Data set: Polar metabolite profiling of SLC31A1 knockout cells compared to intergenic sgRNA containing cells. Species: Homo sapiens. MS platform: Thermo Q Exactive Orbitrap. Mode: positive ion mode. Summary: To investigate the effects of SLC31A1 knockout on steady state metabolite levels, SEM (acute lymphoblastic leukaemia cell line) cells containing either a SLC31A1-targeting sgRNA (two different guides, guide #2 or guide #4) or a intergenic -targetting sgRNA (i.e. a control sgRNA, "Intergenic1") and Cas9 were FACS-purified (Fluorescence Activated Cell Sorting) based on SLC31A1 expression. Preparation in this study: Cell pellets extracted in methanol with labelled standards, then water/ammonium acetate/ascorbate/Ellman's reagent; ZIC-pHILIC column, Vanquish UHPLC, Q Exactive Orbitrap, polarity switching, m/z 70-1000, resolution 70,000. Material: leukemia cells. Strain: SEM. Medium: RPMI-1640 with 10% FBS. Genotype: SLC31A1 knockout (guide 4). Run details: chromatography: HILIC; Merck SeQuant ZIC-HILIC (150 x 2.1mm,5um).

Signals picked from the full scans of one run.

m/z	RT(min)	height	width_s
393.112	11.64	2.7e5	23
181.046	11.64	2.4e5	12
400.243	11.64	2.3e5	431
746.097	11.64	2.3e5	13
411.124	11.66	1.0e6	13
364.087	11.66	6.5e5	79
213.087	11.66	4.3e5	36
241.045	11.66	3.4e5	10
386.071	11.66	2.5e5	63
288.071	11.68	2.1e6	20
227.066	11.68	3.0e5	17
361.087	11.68	2.8e5	15
337.087	11.70	5.4e5	15
289.066	11.70	5.2e5	13
229.118	11.72	1.4e6	38
359.069	11.72	3.5e5	10
156.029	11.72	3.4e5	110
168.069	11.72	2.2e5	182
115.039	11.74	4.0e5	40
181.008	11.74	2.5e5	38
212.085	11.76	4.6e5	199
157.170	11.76	3.7e5	78
245.027	11.78	8.2e5	9
180.078	11.78	2.2e5	46
200.103	11.80	4.2e5	38
380.081	11.80	2.4e5	60
336.092	11.82	1.8e6	15
274.067	11.82	4.0e5	13
454.119	11.82	3.0e5	79
434.092	11.82	3.0e5	61
319.076	11.82	2.9e5	24
117.055	11.82	2.3e5	22
310.076	11.83	1.6e6	14
214.071	11.83	7.5e5	13
187.035	11.83	4.6e5	8
384.113	11.83	4.3e5	29
247.045	11.83	4.2e5	19
99.044	11.83	2.7e5	47
279.082	11.83	2.6e5	18
252.071	11.85	1.7e6	12
313.066	11.85	1.7e6	9
243.061	11.85	8.6e5	9
218.066	11.85	8.3e5	19
234.061	11.85	7.4e5	13
223.045	11.85	6.5e5	16
314.050	11.85	3.5e5	17
312.128	11.85	3.2e5	45
298.055	11.85	3.1e5	80
323.045	11.85	2.7e5	7
404.081	11.85	2.6e5	88
446.092	11.85	2.4e5	124
310.056	11.85	2.3e5	46
240.071	11.87	9.6e5	16
340.087	11.87	8.2e5	16
443.051	11.87	5.2e5	10
362.071	11.87	3.7e5	20
295.056	11.87	3.3e5	13
303.032	11.87	2.4e5	13
422.092	11.87	2.4e5	40
205.034	11.87	2.2e5	15
354.102	11.89	8.3e5	22
165.051	11.89	3.6e5	10
200.040	11.89	2.3e5	9
164.067	11.91	1.7e6	14
190.035	11.91	1.4e6	17
236.051	11.91	5.2e5	12
82.014	11.91	3.8e5	12
181.061	11.91	3.4e5	125
285.060	11.91	2.7e5	13
318.045	11.91	2.7e5	19
187.024	11.91	2.5e5	17
195.025	11.93	1.9e6	10
208.045	11.93	9.3e5	27
225.072	11.93	8.5e5	15
141.051	11.93	2.3e5	13
276.195	11.95	1.5e6	462
310.087	11.95	6.9e5	12
268.066	11.95	4.6e5	13
238.055	11.95	4.3e5	13
303.071	11.95	2.6e5	16
307.077	11.97	8.1e5	13
221.029	11.97	2.6e5	9
619.165	11.99	8.0e5	13
228.196	11.99	4.9e5	475
173.044	11.99	2.2e5	17
240.142	12.01	3.6e5	421
375.055	12.01	2.9e5	17
313.175	12.01	2.8e5	404
217.046	12.03	2.4e5	16
484.975	12.05	1.6e6	14
147.029	12.05	9.0e5	17
375.102	12.05	4.4e5	14
161.044	12.05	4.1e5	10
129.018	12.05	3.9e5	14
89.023	12.05	3.3e5	9
215.094	12.05	2.2e5	160
216.050	12.07	2.0e6	16
330.081	12.07	9.2e5	22
290.050	12.07	8.4e5	24
502.002	12.07	7.8e5	13
